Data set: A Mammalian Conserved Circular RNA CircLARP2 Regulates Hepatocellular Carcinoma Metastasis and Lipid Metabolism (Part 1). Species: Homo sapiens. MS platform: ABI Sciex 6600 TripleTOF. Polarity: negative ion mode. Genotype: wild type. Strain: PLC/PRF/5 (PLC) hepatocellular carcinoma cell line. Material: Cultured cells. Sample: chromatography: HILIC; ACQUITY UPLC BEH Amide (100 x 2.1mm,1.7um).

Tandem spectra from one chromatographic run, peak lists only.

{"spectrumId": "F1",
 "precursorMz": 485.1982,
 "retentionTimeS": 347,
 "msms": [[71.0118,1],[89.0159,1],[113.0244,4],[118.0460,1],[127.0525,1],[131.0799,6],[161.0457,2],[173.0907,100],[174.0978,3],[441.1712,1]]}

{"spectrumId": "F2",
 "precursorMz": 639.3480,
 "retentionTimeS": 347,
 "msms": [[259.0905,1],[369.1806,1],[637.3519,1],[639.3434,100]]}

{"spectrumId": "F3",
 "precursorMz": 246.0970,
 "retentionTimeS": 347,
 "msms": [[62.9606,2],[74.0234,2],[78.9593,100],[79.9651,3],[96.9679,9],[100.0246,8],[101.0150,2],[105.0166,5],[118.0536,2],[144.0464,4],[145.0516,2],[150.9799,3],[152.9928,57],[153.9973,19],[171.0043,33],[172.0054,8]]}

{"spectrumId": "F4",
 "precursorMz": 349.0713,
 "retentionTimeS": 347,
 "msms": [[71.0070,4],[74.0234,8],[78.9568,4],[95.0090,4],[110.9886,8],[113.0214,16],[114.0365,4],[114.0530,4],[118.0521,37],[129.0974,4],[131.0847,20],[152.9945,8],[165.0323,4],[173.0907,100],[182.0533,4],[194.0172,4],[314.0654,4]]}

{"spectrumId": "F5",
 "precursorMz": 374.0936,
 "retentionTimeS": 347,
 "msms": [[61.9877,100],[118.0536,2],[173.0925,4]]}

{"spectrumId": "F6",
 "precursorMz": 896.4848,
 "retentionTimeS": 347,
 "msms": [[866.4788,1],[896.4772,100]]}

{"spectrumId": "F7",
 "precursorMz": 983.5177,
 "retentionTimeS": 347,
 "msms": [[259.0995,3],[268.0922,1],[357.2083,1],[515.0095,1],[639.3506,1],[893.6018,1],[893.6354,3],[893.6690,1],[896.3678,3],[896.4772,100],[897.4156,1],[897.4703,16],[897.5798,1],[905.3213,1],[921.1385,1],[980.3803,1],[980.4067,1]]}

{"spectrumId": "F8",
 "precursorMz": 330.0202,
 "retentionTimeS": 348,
 "msms": [[74.0222,15],[74.0283,8],[78.9594,30],[101.0631,8],[118.0491,23],[152.9964,100],[171.0081,30],[173.0889,30],[245.0441,56]]}

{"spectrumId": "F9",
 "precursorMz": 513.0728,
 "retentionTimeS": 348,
 "msms": [[78.9594,2],[118.0522,7],[127.0494,2],[152.9981,11],[158.0923,4],[171.0044,2],[215.0464,2],[245.0397,100],[257.1515,2],[259.0952,4],[342.2106,4],[386.2090,4],[398.1911,2],[416.2064,2],[431.1209,2],[483.2386,2],[513.0729,5]]}

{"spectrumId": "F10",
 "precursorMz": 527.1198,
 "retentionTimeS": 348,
 "msms": [[78.9594,2],[118.0491,6],[152.9946,6],[171.0008,2],[171.0688,2],[215.0979,2],[215.1144,2],[245.0441,100],[246.0416,5],[246.0570,2],[259.0906,10],[315.9984,2],[316.0159,2],[386.0875,22],[483.1923,2],[483.2324,2],[497.1946,2],[513.0633,2]]}

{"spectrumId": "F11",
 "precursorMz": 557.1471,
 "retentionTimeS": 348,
 "msms": [[78.9594,2],[118.0491,2],[152.9964,5],[171.0063,2],[244.2771,1],[245.0419,100],[246.0482,2],[259.0929,19],[386.0847,2]]}

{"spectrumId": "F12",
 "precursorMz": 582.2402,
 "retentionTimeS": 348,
 "msms": [[78.9569,5],[118.0537,9],[152.9894,5],[170.9989,5],[244.2749,5],[245.0463,100],[259.0884,14],[259.1110,5],[301.0673,5],[318.1025,9],[335.1229,5],[361.1444,5],[362.1277,9],[386.0709,5],[416.2236,5],[418.1781,29],[448.1820,5],[462.1695,9],[462.2027,18],[463.2062,9],[481.1928,9],[492.2035,5],[518.2579,5],[520.1822,5],[521.1665,9],[538.2087,18],[557.1954,5],[582.2374,66]]}

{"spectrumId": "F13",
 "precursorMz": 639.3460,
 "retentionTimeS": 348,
 "msms": [[259.0884,3],[369.1862,1],[637.3132,1],[639.3403,100]]}

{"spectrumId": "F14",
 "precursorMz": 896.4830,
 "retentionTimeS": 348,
 "msms": [[639.3403,7],[640.3533,1],[896.4819,100]]}

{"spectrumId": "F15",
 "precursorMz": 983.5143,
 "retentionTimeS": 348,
 "msms": [[639.3012,2],[639.3367,10],[640.3640,2],[893.6569,2],[896.4735,100],[897.4877,18],[980.4029,2],[983.5071,92]]}

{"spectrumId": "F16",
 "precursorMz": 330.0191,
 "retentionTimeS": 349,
 "msms": [[61.9888,11],[74.0246,11],[78.9619,25],[118.0446,4],[131.0832,7],[145.0602,7],[152.9946,100],[154.0096,4],[171.0081,26],[173.0926,33],[245.0463,68]]}

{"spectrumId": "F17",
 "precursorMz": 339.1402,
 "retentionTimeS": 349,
 "msms": [[59.0119,4],[74.0258,37],[89.0225,4],[101.0221,4],[118.0491,100],[119.0313,4],[131.0832,4],[152.9998,13],[160.0684,4],[170.9989,4],[173.0889,4],[243.0817,4],[245.0485,17],[249.0881,4]]}

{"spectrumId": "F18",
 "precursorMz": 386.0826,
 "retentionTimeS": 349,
 "msms": [[78.9581,7],[152.9964,34],[171.0081,13],[245.0419,100]]}

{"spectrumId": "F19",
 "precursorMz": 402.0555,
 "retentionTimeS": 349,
 "msms": [[74.0258,6],[78.9531,9],[118.0476,42],[119.0482,3],[120.0560,9],[129.0704,3],[152.9946,48],[171.0044,12],[174.1016,3],[189.0605,3],[189.0682,6],[189.0759,3],[245.0441,100],[259.0906,6],[260.0936,3],[261.0757,3],[261.0871,6],[282.0200,3],[286.2050,3],[342.0547,3]]}

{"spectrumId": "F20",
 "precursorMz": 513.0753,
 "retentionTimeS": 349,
 "msms": [[78.9569,2],[118.0507,5],[152.9981,7],[179.0495,3],[179.0645,2],[245.0419,100],[246.0482,3],[259.0952,2],[501.2162,2],[513.0824,4]]}

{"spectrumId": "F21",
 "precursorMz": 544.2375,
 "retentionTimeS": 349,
 "msms": [[78.9594,7],[152.9946,7],[186.0853,4],[200.0527,4],[245.0463,100],[246.0504,7],[257.1222,7],[257.1357,7],[259.0861,7],[260.0981,4],[385.1686,14],[404.0728,4],[429.1946,4],[482.1889,4],[482.2075,7],[500.2069,18],[500.2447,4],[500.2698,4],[513.0665,11],[526.2020,4],[527.2372,4],[544.2366,37]]}

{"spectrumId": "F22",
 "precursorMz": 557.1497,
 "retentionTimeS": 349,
 "msms": [[118.0568,5],[152.9946,3],[171.0008,1],[173.0815,1],[179.0589,1],[244.2727,1],[245.0419,100],[246.0438,3],[259.0703,1],[259.0884,8],[260.0891,1],[311.0622,1],[372.0672,1],[385.1714,1],[385.1907,1],[408.1759,1],[416.0459,1],[416.0803,1],[416.1032,4],[438.0632,1],[438.1927,4],[500.2101,3],[500.2384,1],[513.3084,1],[544.2267,4],[544.2366,1]]}

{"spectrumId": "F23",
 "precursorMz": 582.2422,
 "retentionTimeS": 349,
 "msms": [[112.0407,6],[118.0491,6],[152.9946,6],[173.0871,6],[215.0629,6],[221.0948,6],[245.0353,55],[246.0394,6],[259.0884,18],[301.0819,18],[318.1025,18],[318.1151,6],[335.1331,18],[361.1497,18],[362.1224,6],[375.1689,6],[418.1666,37],[419.1672,6],[448.1879,6],[460.1598,6],[462.1815,12],[500.2038,6],[518.2771,6],[522.1967,6],[538.2054,18],[538.2250,51],[544.2202,6],[582.2374,100]]}

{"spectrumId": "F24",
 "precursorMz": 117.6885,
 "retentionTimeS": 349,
 "msms": [[43.0205,1],[45.0003,5],[56.0187,10],[72.0075,1],[74.0282,100],[100.9302,1]]}

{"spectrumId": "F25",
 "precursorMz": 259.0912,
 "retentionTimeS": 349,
 "msms": [[74.0245,100],[118.0505,89],[140.0323,3]]}

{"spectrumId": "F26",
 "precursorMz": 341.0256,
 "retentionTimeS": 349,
 "msms": [[74.0221,49],[78.9605,1],[118.0490,100],[140.0323,3],[152.9979,5],[158.0427,2],[171.0098,5],[245.0416,10],[259.0926,2]]}

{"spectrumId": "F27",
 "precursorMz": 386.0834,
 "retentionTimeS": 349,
 "msms": [[78.9580,7],[152.9962,37],[171.0061,16],[245.0416,100]]}

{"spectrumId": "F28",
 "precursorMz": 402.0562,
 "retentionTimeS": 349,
 "msms": [[74.0270,5],[78.9605,6],[96.9665,1],[113.0229,1],[118.0490,15],[119.0480,1],[120.0590,2],[135.0264,1],[141.0685,1],[144.0784,1],[152.9944,48],[171.0079,14],[189.0680,5],[197.0982,1],[245.0416,100],[245.0900,1],[246.0413,1],[259.0881,1],[260.0910,2],[261.0890,1],[261.1049,1],[267.0738,1],[286.1856,1],[358.1674,2]]}

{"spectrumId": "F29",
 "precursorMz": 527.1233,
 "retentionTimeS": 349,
 "msms": [[78.9580,2],[118.0551,6],[152.9962,6],[171.0061,2],[245.0394,100],[246.0391,3],[259.0881,8],[294.0380,2],[316.0180,3],[386.0815,24],[483.2380,2],[497.1783,2]]}

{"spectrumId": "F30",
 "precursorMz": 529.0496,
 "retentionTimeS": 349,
 "msms": [[152.9962,10],[170.9969,3],[172.9187,3],[215.0585,3],[245.0394,100],[245.2727,3],[246.0479,3],[247.0385,3],[259.0926,10],[260.0978,3],[275.0595,3],[283.0542,3],[316.0230,3],[350.0763,3],[386.0843,10],[386.0953,3],[423.0276,3],[485.2324,6],[485.2943,3],[499.2514,3]]}

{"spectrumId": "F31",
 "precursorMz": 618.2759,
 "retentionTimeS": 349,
 "msms": [[111.0167,20],[259.0858,40],[305.0026,20],[316.0230,20],[323.0255,20],[385.1875,40],[397.2098,20],[459.2043,40],[475.1974,20],[482.1914,20],[513.1518,20],[526.2208,40],[530.2188,40],[544.2327,60],[549.0784,40],[556.2333,40],[570.2491,20],[574.2490,100],[588.2534,20],[616.3460,20]]}

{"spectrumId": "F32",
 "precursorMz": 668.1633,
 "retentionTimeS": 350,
 "msms": [[118.0444,5],[244.2768,5],[245.0394,37],[246.0435,5],[259.0903,64],[386.0787,100],[387.0705,5],[457.0418,16],[457.0599,16],[466.0406,5],[527.0946,10],[527.1269,5],[574.2288,5],[618.2731,16],[618.3081,5],[623.3216,5],[638.2954,5],[659.8092,5],[668.1550,5]]}

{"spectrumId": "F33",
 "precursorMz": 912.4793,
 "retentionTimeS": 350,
 "msms": [[245.0394,3],[259.0836,10],[259.0948,3],[386.0760,13],[618.2662,3],[727.1720,3],[793.4526,3],[912.4714,100]]}

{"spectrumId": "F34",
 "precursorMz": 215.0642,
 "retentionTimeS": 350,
 "msms": [[61.9876,1],[74.0258,100],[118.0536,26],[125.0740,1],[131.0830,3],[171.0759,1]]}

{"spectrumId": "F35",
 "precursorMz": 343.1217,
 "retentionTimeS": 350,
 "msms": [[44.0141,3],[66.0365,9],[74.0270,9],[78.9580,3],[88.0428,6],[89.0171,3],[112.0391,6],[116.0681,3],[118.0505,100],[123.0114,3],[134.0745,6],[140.0307,9],[144.9991,3],[145.0583,3],[145.0955,3],[146.0602,3],[147.0178,3],[152.9910,3],[153.0014,6],[154.0024,3],[158.0515,3],[163.0956,3],[170.9950,3],[171.0300,3],[191.0963,6],[193.0163,6],[223.0839,6],[235.0604,6]]}

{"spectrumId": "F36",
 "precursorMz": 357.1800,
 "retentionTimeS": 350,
 "msms": [[42.0008,3],[59.0118,6],[71.0105,3],[74.0221,8],[88.0441,39],[89.0211,3],[110.0210,8],[113.0707,8],[114.0575,6],[115.0485,3],[115.0877,3],[118.0505,100],[119.0480,8],[137.0767,3],[141.0685,6],[152.9944,6],[159.0671,6],[159.0777,11],[165.1171,6],[167.0529,3],[171.0024,3],[171.0667,3],[171.0796,6],[215.0626,3],[216.0983,6],[245.0416,6],[252.0974,6],[313.1519,14]]}

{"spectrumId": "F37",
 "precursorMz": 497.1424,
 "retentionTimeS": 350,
 "msms": [[74.0245,12],[113.0737,6],[118.0490,59],[119.0542,6],[215.0688,31],[245.0416,6],[259.0903,100],[313.1544,6]]}

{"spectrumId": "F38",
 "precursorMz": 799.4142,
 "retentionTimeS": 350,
 "msms": [[259.0881,23],[260.0933,15],[294.0283,15],[400.1277,8],[467.2061,8],[485.2478,8],[515.2420,8],[524.2274,8],[556.2797,8],[576.1025,8],[631.3210,8],[671.3550,8],[671.4060,8],[701.3515,15],[701.3998,57],[701.4259,100],[702.4012,15],[702.4423,15],[739.1337,8],[799.4206,83]]}

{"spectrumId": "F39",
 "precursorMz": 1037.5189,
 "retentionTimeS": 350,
 "msms": [[259.0926,5],[701.3850,5],[701.4333,10],[702.4124,5],[799.3769,10],[799.4127,16],[799.4365,10],[800.3982,5],[888.4003,5],[888.4464,10],[888.4716,10],[896.4977,5],[918.3893,5],[918.4532,100],[919.4073,5],[919.4713,16],[977.1310,5]]}

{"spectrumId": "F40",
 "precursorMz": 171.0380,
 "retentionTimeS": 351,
 "msms": [[74.0270,100]]}

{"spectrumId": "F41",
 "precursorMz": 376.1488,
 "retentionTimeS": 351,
 "msms": [[63.9894,14],[80.9634,14],[82.0365,14],[97.0413,14],[118.0491,29],[124.0485,29],[152.9963,14],[171.0043,14],[173.0870,14],[207.0427,100],[245.0352,14],[256.0866,14],[261.1210,14],[332.1608,14]]}

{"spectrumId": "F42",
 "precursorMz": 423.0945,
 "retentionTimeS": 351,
 "msms": [[74.0246,10],[118.0491,100],[119.0512,10],[155.0453,10],[180.0737,10],[215.0689,10],[245.0374,20],[259.0905,39],[260.0889,10],[282.0647,10]]}

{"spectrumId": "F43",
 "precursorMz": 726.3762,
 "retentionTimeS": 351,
 "msms": [[114.0891,3],[118.0506,5],[130.0892,22],[141.0686,3],[210.0703,3],[227.1042,5],[244.1298,5],[259.0950,8],[310.1383,5],[327.1706,11],[447.2095,5],[469.2314,3],[469.2527,3],[470.2150,3],[504.1111,3],[527.1176,3],[541.1103,3],[563.1514,3],[585.1260,5],[682.1313,3],[683.1299,3],[696.3558,3],[708.3728,5],[726.3808,100]]}

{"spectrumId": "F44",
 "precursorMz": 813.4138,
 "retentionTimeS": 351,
 "msms": [[118.0460,3],[215.0751,3],[259.0883,3],[726.3694,16],[727.3734,6],[751.0511,3],[795.3937,6],[795.4135,3],[813.4067,100]]}

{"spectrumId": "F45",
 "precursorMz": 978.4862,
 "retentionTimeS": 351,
 "msms": [[259.0860,7],[726.3959,7],[813.3987,14],[813.4548,3],[888.4428,10],[889.4357,3],[900.4574,10],[900.4742,7],[918.4368,36],[918.4708,100],[919.4420,7],[919.4719,14],[919.4974,3],[959.1887,3],[978.4850,14]]}

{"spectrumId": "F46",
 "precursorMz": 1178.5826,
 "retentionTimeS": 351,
 "msms": [[259.0860,5],[813.4067,2],[814.3969,2],[918.4581,12],[918.5006,2],[919.4590,2],[919.4932,2],[978.4366,2],[1010.5082,2],[1118.1267,2],[1118.5402,2],[1118.5825,2],[1146.5813,2],[1148.4995,2],[1148.5757,12],[1149.5665,5],[1160.5453,7],[1160.6028,2],[1161.5795,2],[1178.5751,100]]}

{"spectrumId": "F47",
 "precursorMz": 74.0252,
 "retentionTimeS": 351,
 "msms": [[45.0022,35],[74.0258,100]]}

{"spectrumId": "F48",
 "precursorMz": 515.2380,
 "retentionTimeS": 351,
 "msms": [[59.0118,6],[78.9568,6],[89.0198,6],[100.0387,12],[101.0207,6],[114.0515,6],[118.0506,12],[119.0328,18],[119.0527,6],[215.0607,6],[220.0805,6],[259.0905,18],[294.1393,12],[335.0789,6],[357.0862,6],[396.1103,6],[515.2360,100]]}

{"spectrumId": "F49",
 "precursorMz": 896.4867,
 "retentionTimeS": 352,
 "msms": [[896.4857,100]]}

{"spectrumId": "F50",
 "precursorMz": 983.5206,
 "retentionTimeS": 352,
 "msms": [[866.4582,1],[893.6606,1],[896.4772,51],[897.4915,7],[939.4557,1],[980.4023,1],[983.5154,100]]}

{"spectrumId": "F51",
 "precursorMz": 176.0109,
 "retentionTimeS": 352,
 "msms": [[74.0281,100],[118.0474,12],[131.0412,12]]}
